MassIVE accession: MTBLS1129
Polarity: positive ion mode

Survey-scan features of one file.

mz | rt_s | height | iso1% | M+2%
272.936 | 67 | 5.3e3 | - | -
218.977 | 67 | 4.4e3 | - | -
220.166 | 67 | 3.8e3 | - | -
216.086 | 68 | 3.2e3 | - | -
236.999 | 68 | 4.1e3 | - | -
111.010 | 69 | 5.0e3 | - | -
218.977 | 69 | 4.5e3 | - | -
357.080 | 69 | 3.5e3 | - | -
146.975 | 69 | 3.4e3 | - | -
255.010 | 69 | 3.8e3 | - | -
173.928 | 69 | 2.8e3 | - | -
229.142 | 69 | 2.4e3 | - | -
266.882 | 70 | 2.6e3 | - | -
162.007 | 70 | 4.4e3 | - | -
263.928 | 70 | 2.4e3 | - | -
257.979 | 71 | 7.6e3 | - | -
282.910 | 71 | 2.4e3 | - | -
239.969 | 71 | 3.8e3 | - | -
167.549 | 72 | 3.9e3 | - | -
255.945 | 72 | 9.5e3 | - | -
272.936 | 72 | 5.3e3 | - | -
168.025 | 72 | 2.8e3 | - | -
171.992 | 73 | 2.7e3 | - | -
195.966 | 73 | 4.4e3 | - | -
261.898 | 74 | 3.4e3 | - | -
185.115 | 74 | 6.7e3 | - | -
255.942 | 74 | 9.2e3 | - | -
126.990 | 75 | 4.7e3 | - | -
229.142 | 75 | 2.3e3 | - | -
271.916 | 75 | 2.6e3 | - | -
249.918 | 75 | 2.5e3 | - | -
129.980 | 76 | 3.9e3 | - | -
266.882 | 76 | 2.5e3 | - | -
268.103 | 76 | 6.4e3 | 16 | -
220.166 | 76 | 4.0e3 | - | -
307.907 | 77 | 3.7e3 | - | -
146.974 | 77 | 3.2e3 | - | -
220.026 | 78 | 6.3e3 | - | -
216.086 | 78 | 3.4e3 | - | -
279.092 | 78 | 5.6e3 | - | -
218.977 | 78 | 4.7e3 | - | -
218.151 | 79 | 1.6e4 | 13 | -
282.903 | 79 | 2.3e3 | - | -
195.966 | 79 | 4.3e3 | - | -
220.023 | 79 | 6.0e3 | - | -
220.166 | 79 | 4.1e3 | - | -
236.995 | 80 | 4.1e3 | - | -
282.907 | 80 | 2.5e3 | - | -
231.907 | 80 | 5.7e3 | - | -
218.977 | 81 | 4.1e3 | - | -
236.999 | 81 | 3.9e3 | - | -
325.921 | 81 | 2.8e3 | - | -
229.139 | 82 | 2.5e3 | - | -
274.965 | 82 | 3.3e3 | - | -
249.918 | 82 | 2.3e3 | - | -
126.991 | 82 | 4.2e3 | - | -
198.940 | 83 | 3.9e3 | - | -
257.975 | 83 | 7.3e3 | - | -
195.960 | 83 | 4.5e3 | - | -
177.949 | 84 | 7.8e3 | - | -
325.916 | 84 | 3.4e3 | - | -
279.092 | 85 | 6.0e3 | - | -
132.902 | 85 | 3.5e3 | - | -
317.051 | 85 | 2.3e3 | - | -
216.089 | 85 | 3.0e3 | - | -
219.156 | 85 | 2.3e3 | - | -
257.979 | 85 | 7.0e3 | - | -
239.966 | 85 | 4.4e3 | - | -
274.968 | 86 | 3.4e3 | - | -
230.889 | 86 | 2.6e3 | - | -
232.927 | 86 | 6.6e3 | - | -
357.082 | 86 | 3.5e3 | - | -
255.006 | 87 | 3.5e3 | - | -
256.954 | 87 | 2.5e3 | - | -
257.975 | 88 | 7.0e3 | - | -
357.076 | 88 | 3.7e3 | - | -
272.936 | 88 | 5.5e3 | - | -
266.882 | 88 | 2.4e3 | - | -
152.057 | 89 | 1.2e4 | - | -
279.092 | 89 | 5.5e3 | - | -
218.977 | 89 | 4.3e3 | - | -
279.910 | 89 | 3.6e3 | - | -
322.053 | 89 | 3.0e3 | - | -
306.078 | 89 | 5.4e3 | - | -
255.010 | 89 | 4.0e3 | - | -
284.099 | 89 | 2.7e3 | - | -
229.142 | 89 | 2.4e3 | - | -
307.043 | 89 | 1.6e4 | 11 | -
112.006 | 89 | 5.1e3 | - | -
263.928 | 89 | 2.4e3 | - | -
249.918 | 90 | 2.5e3 | - | -
77.038 | 91 | 1.4e4 | - | -
188.919 | 91 | 1.3e4 | - | -
448.839 | 91 | 1.2e4 | - | -
88.022 | 91 | 1.1e4 | - | -
318.877 | 91 | 1.1e4 | - | -
231.908 | 91 | 1.1e4 | - | -
100.111 | 91 | 1.1e4 | - | -
350.834 | 91 | 1.1e4 | - | -
220.874 | 91 | 8.7e3 | - | -
280.096 | 91 | 7.4e3 | - | -
368.846 | 91 | 6.7e3 | - | -
192.940 | 91 | 3.6e3 | - | -
428.002 | 91 | 3.4e3 | - | -
129.979 | 92 | 4.0e3 | - | -
126.995 | 92 | 3.9e3 | - | -
146.976 | 92 | 3.8e3 | - | -
357.080 | 92 | 3.3e3 | - | -
230.889 | 92 | 2.7e3 | - | -
216.086 | 93 | 3.3e3 | - | -
173.928 | 93 | 2.6e3 | - | -
282.910 | 93 | 2.4e3 | - | -
257.979 | 94 | 7.0e3 | - | -
274.965 | 94 | 3.6e3 | - | -
271.916 | 94 | 2.7e3 | - | -
216.089 | 95 | 3.2e3 | - | -
130.016 | 96 | 4.0e3 | - | -
177.951 | 97 | 8.2e3 | - | -
279.092 | 97 | 5.8e3 | - | -
237.074 | 97 | 4.6e3 | - | -
241.979 | 97 | 3.3e3 | - | -
126.990 | 98 | 3.9e3 | - | -
325.914 | 98 | 3.4e3 | - | -
220.166 | 98 | 4.5e3 | - | -
185.560 | 98 | 3.9e3 | - | -
137.970 | 98 | 3.4e3 | - | -
357.080 | 98 | 3.8e3 | - | -
230.889 | 99 | 2.3e3 | - | -
279.910 | 99 | 3.2e3 | 26 | -
218.977 | 100 | 4.6e3 | - | -
357.075 | 100 | 3.3e3 | - | -
229.142 | 100 | 2.8e3 | - | -
173.078 | 101 | 9.1e3 | - | -
301.072 | 101 | 2.4e3 | - | -
88.026 | 102 | 2.6e3 | - | -
279.907 | 102 | 3.1e3 | - | -
308.956 | 103 | 2.6e3 | - | -
230.889 | 103 | 2.4e3 | - | -
255.945 | 103 | 9.0e3 | - | -
147.990 | 103 | 2.7e3 | - | -
204.047 | 103 | 2.5e3 | - | -
266.878 | 103 | 2.5e3 | - | -
220.023 | 103 | 7.8e3 | - | -
274.965 | 103 | 4.2e3 | - | -
118.122 | 104 | 1.1e4 | - | -
79.018 | 104 | 8.2e3 | - | -
130.016 | 104 | 4.1e3 | - | -
216.086 | 104 | 3.2e3 | - | -
290.945 | 104 | 9.4e3 | - | -
171.993 | 104 | 2.6e3 | - | -
266.882 | 104 | 2.4e3 | - | -
203.034 | 105 | 1.0e4 | - | -
162.007 | 105 | 4.8e3 | - | -
273.955 | 105 | 1.6e4 | - | -
263.928 | 105 | 2.5e3 | - | -
255.945 | 106 | 9.3e3 | - | -
325.915 | 106 | 3.2e3 | - | -
229.139 | 106 | 2.9e3 | - | -
187.056 | 106 | 6.3e3 | - | -
174.052 | 106 | 2.3e3 | - | -
204.044 | 106 | 2.6e3 | - | -
137.045 | 107 | 2.9e3 | - | -
134.117 | 107 | 1.3e4 | - | -
188.066 | 107 | 1.2e4 | 17 | -
218.974 | 107 | 5.1e3 | - | -
241.976 | 107 | 3.3e3 | - | -
257.979 | 107 | 7.2e3 | - | -
255.010 | 108 | 3.7e3 | - | -
291.963 | 108 | 2.7e3 | - | -
282.907 | 108 | 2.3e3 | - | -
230.889 | 109 | 2.3e3 | - | -
236.999 | 109 | 4.0e3 | - | -
147.035 | 109 | 2.9e3 | - | -
257.975 | 110 | 7.4e3 | - | -
241.979 | 110 | 3.2e3 | - | -
263.928 | 110 | 2.6e3 | - | -
160.987 | 111 | 1.6e4 | - | -
272.936 | 111 | 5.7e3 | - | -
255.010 | 111 | 3.4e3 | - | -
279.092 | 111 | 6.0e3 | - | -
351.163 | 112 | 3.2e3 | 35 | -
126.990 | 112 | 4.5e3 | - | -
136.061 | 112 | 6.2e3 | - | -
302.927 | 112 | 2.7e3 | - | -
355.037 | 112 | 2.6e3 | 29 | -
268.103 | 113 | 3.3e3 | - | -
167.013 | 113 | 1.1e4 | - | -
153.040 | 113 | 9.5e3 | - | -
152.056 | 113 | 4.3e3 | - | -
307.065 | 113 | 2.9e3 | - | -
216.086 | 113 | 2.8e3 | - | -
992.295 | 113 | 2.3e3 | 68 | -
250.038 | 114 | 1.6e4 | - | -
95.049 | 114 | 1.5e4 | 6 | -
118.064 | 114 | 1.1e4 | - | -
149.059 | 114 | 9.8e3 | 11 | -
119.072 | 114 | 4.1e3 | - | -
302.000 | 114 | 3.5e3 | - | -
188.066 | 114 | 3.2e3 | - | -
77.039 | 114 | 3.0e3 | - | -
263.071 | 114 | 2.8e3 | - | -
93.069 | 114 | 2.8e3 | - | -
267.029 | 115 | 6.8e3 | - | -
333.994 | 115 | 5.1e3 | - | -
91.054 | 115 | 4.5e3 | - | -
234.059 | 115 | 2.6e3 | - | -
147.035 | 115 | 2.7e3 | - | -
247.167 | 115 | 6.4e3 | 14 | -
255.942 | 116 | 1.1e4 | - | -
124.086 | 116 | 5.8e3 | - | -
336.069 | 116 | 1.2e4 | 13 | -
367.149 | 116 | 3.5e3 | - | -
182.985 | 117 | 4.0e3 | - | -
178.997 | 117 | 2.3e3 | - | -
274.968 | 117 | 3.3e3 | - | -
220.166 | 117 | 2.4e3 | 20 | -
257.979 | 118 | 7.7e3 | - | -
342.163 | 118 | 4.3e3 | - | -
356.056 | 118 | 2.3e3 | - | -
488.229 | 118 | 4.3e3 | - | -
116.052 | 118 | 3.6e3 | - | -
189.960 | 118 | 3.2e3 | - | -
75.026 | 118 | 2.7e3 | - | -
173.079 | 118 | 2.6e3 | - | -
216.089 | 118 | 2.6e3 | - | -
177.954 | 119 | 6.1e3 | - | -
274.965 | 119 | 3.5e3 | - | -
271.073 | 119 | 5.1e3 | - | -
302.925 | 119 | 2.9e3 | - | -
282.903 | 120 | 2.7e3 | - | -
274.968 | 120 | 3.6e3 | - | -
364.876 | 120 | 3.0e3 | - | -
308.954 | 120 | 2.3e3 | - | -
230.889 | 121 | 2.6e3 | - | -
188.919 | 121 | 1.3e4 | - | -
88.022 | 121 | 1.3e4 | - | -
231.908 | 121 | 1.2e4 | - | -
318.878 | 121 | 1.1e4 | - | -
100.111 | 121 | 9.6e3 | - | -
101.949 | 121 | 5.7e3 | - | -
216.950 | 121 | 4.0e3 | - | -
302.077 | 121 | 3.2e3 | - | -
229.139 | 121 | 2.8e3 | - | -
122.096 | 121 | 2.6e3 | - | -
255.945 | 121 | 1.5e4 | - | -
325.919 | 121 | 2.5e3 | - | -
427.222 | 122 | 4.6e3 | 56 | -
274.965 | 124 | 3.6e3 | - | -
339.068 | 124 | 3.6e3 | - | -
271.916 | 124 | 3.0e3 | - | -
172.956 | 126 | 2.5e3 | - | -
271.913 | 126 | 2.5e3 | - | -
146.976 | 126 | 3.2e3 | - | -
255.942 | 127 | 1.4e4 | - | -
231.907 | 127 | 5.7e3 | - | -
257.975 | 127 | 7.8e3 | 20 | -
241.976 | 127 | 3.2e3 | - | -
255.945 | 128 | 1.4e4 | - | -
274.968 | 128 | 3.3e3 | - | -
186.038 | 128 | 2.3e3 | - | -
384.112 | 128 | 4.0e3 | - | -
282.903 | 129 | 2.9e3 | - | -
186.033 | 129 | 2.8e3 | - | -
307.905 | 129 | 2.8e3 | - | -
236.995 | 129 | 5.1e3 | - | -
271.916 | 129 | 3.0e3 | - | -
177.951 | 129 | 6.2e3 | - | -
218.974 | 129 | 5.6e3 | - | -
247.128 | 129 | 3.8e3 | - | -
202.013 | 130 | 6.4e3 | - | -
165.046 | 131 | 7.6e3 | 17 | -
157.082 | 131 | 3.0e3 | - | -
236.999 | 131 | 4.8e3 | - | -
216.086 | 131 | 2.8e3 | - | -
220.166 | 131 | 2.5e3 | - | -
118.122 | 131 | 8.1e3 | - | -
255.010 | 131 | 3.3e3 | - | -
216.083 | 131 | 2.9e3 | - | -
171.992 | 132 | 2.9e3 | - | -
356.056 | 132 | 2.6e3 | - | -
70.012 | 132 | 6.0e3 | - | -
271.916 | 132 | 3.2e3 | - | -
325.915 | 133 | 2.4e3 | - | -
231.904 | 133 | 5.7e3 | - | -
145.006 | 133 | 3.0e3 | - | -
261.898 | 133 | 2.4e3 | - | -
232.154 | 133 | 5.3e3 | - | -
297.167 | 133 | 4.6e3 | - | -
417.244 | 133 | 4.3e3 | - | -
255.942 | 134 | 1.5e4 | - | -
239.962 | 134 | 6.9e3 | - | -
282.903 | 134 | 2.9e3 | 25 | -
365.213 | 134 | 1.2e4 | 34 | -
302.195 | 134 | 5.0e3 | - | -
274.965 | 134 | 3.4e3 | - | -
145.001 | 135 | 3.2e3 | - | -
169.045 | 135 | 5.0e3 | - | -
185.022 | 135 | 1.1e4 | - | -
226.037 | 135 | 6.6e3 | - | -
244.050 | 135 | 3.5e3 | - | -
210.060 | 135 | 3.5e3 | - | -
169.976 | 135 | 2.5e3 | - | -
298.097 | 136 | 1.3e4 | 17 | -
296.136 | 136 | 6.4e3 | - | -
213.114 | 136 | 3.0e3 | - | -
356.061 | 137 | 2.5e3 | - | -
239.149 | 137 | 4.7e3 | 15 | -
136.062 | 138 | 5.3e3 | - | -
279.096 | 138 | 6.4e3 | - | -
241.976 | 138 | 3.0e3 | - | -
360.018 | 138 | 1.4e4 | - | -
230.138 | 138 | 6.1e3 | - | -
362.016 | 138 | 6.1e3 | - | -
353.219 | 138 | 4.0e3 | - | -
255.945 | 139 | 1.5e4 | - | -
279.092 | 139 | 6.8e3 | - | -
216.083 | 139 | 3.1e3 | - | -
282.907 | 139 | 3.1e3 | - | -
168.565 | 140 | 3.0e3 | - | -
271.916 | 140 | 2.9e3 | - | -
615.130 | 140 | 2.4e3 | - | -
243.181 | 140 | 5.0e3 | - | -
205.096 | 140 | 1.5e4 | 14 | -
170.058 | 140 | 8.3e3 | - | -
159.091 | 140 | 6.2e3 | - | -
117.057 | 140 | 5.8e3 | - | -
132.079 | 140 | 5.3e3 | - | -
289.049 | 140 | 5.1e3 | - | -
115.053 | 140 | 4.5e3 | - | -
485.357 | 140 | 3.7e3 | - | -
142.065 | 140 | 3.3e3 | - | -
178.134 | 140 | 2.6e3 | - | -
306.037 | 140 | 2.5e3 | - | -
373.005 | 140 | 2.4e3 | - | -
236.999 | 141 | 4.7e3 | - | -
590.062 | 141 | 2.6e3 | 70 | -
708.357 | 142 | 5.4e3 | - | -
566.894 | 142 | 5.2e3 | - | -
567.090 | 142 | 3.6e3 | - | -
708.106 | 142 | 3.5e3 | 110 | -
590.313 | 142 | 3.2e3 | - | -
708.859 | 142 | 2.3e3 | - | -
708.369 | 142 | 4.3e3 | - | -
566.689 | 142 | 3.7e3 | - | -
386.629 | 142 | 3.7e3 | - | -
249.918 | 142 | 2.4e3 | - | -
734.309 | 142 | 2.4e3 | - | -
220.166 | 143 | 2.5e3 | - | -
577.263 | 143 | 1.1e4 | 32 | -
273.951 | 143 | 9.1e3 | - | -
257.979 | 143 | 6.7e3 | - | -
278.027 | 144 | 3.1e3 | - | -
301.074 | 144 | 3.0e3 | 23 | -
271.913 | 144 | 2.7e3 | - | -
274.965 | 145 | 3.6e3 | - | -
278.024 | 145 | 3.1e3 | - | -
204.124 | 145 | 3.0e3 | - | -
676.340 | 145 | 3.8e3 | - | -
256.954 | 145 | 3.4e3 | - | -
231.907 | 146 | 5.8e3 | - | -
558.288 | 146 | 2.7e3 | 37 | -
676.083 | 146 | 2.6e3 | 96 | -
321.132 | 146 | 3.2e3 | - | -
195.964 | 146 | 2.4e3 | - | -
257.975 | 147 | 6.9e3 | - | -
145.003 | 147 | 3.1e3 | - | -
155.154 | 147 | 3.5e3 | - | -
225.109 | 147 | 2.6e3 | - | -
139.018 | 147 | 1.1e4 | - | -
230.889 | 147 | 2.6e3 | - | -
255.942 | 148 | 1.6e4 | - | -
216.083 | 148 | 2.9e3 | - | -
245.917 | 148 | 2.4e3 | - | -
272.933 | 148 | 9.3e3 | - | -
282.903 | 148 | 3.2e3 | - | -
458.554 | 149 | 2.7e3 | - | -
301.119 | 149 | 4.4e3 | 18 | -
89.506 | 149 | 4.2e3 | - | -
249.918 | 149 | 2.8e3 | - | -
271.916 | 149 | 2.7e3 | - | -
124.041 | 149 | 2.5e3 | - | -
520.913 | 150 | 3.2e3 | - | -
278.027 | 150 | 3.1e3 | - | -
195.959 | 150 | 2.9e3 | - | -
520.242 | 150 | 7.5e3 | 17 | -
760.879 | 150 | 4.9e3 | 33 | -
256.954 | 150 | 3.4e3 | - | -
220.023 | 150 | 2.8e3 | - | -
230.138 | 151 | 2.5e3 | - | -
188.920 | 151 | 1.4e4 | - | -
318.877 | 151 | 1.4e4 | - | -
273.955 | 151 | 1.3e4 | - | -
88.021 | 151 | 1.2e4 | - | -
151.034 | 151 | 1.1e4 | - | -
231.908 | 151 | 1.1e4 | - | -
429.252 | 151 | 1.0e4 | - | -
100.111 | 151 | 9.4e3 | - | -
299.044 | 151 | 9.0e3 | - | -
77.038 | 151 | 7.4e3 | - | -
120.079 | 151 | 6.6e3 | - | -
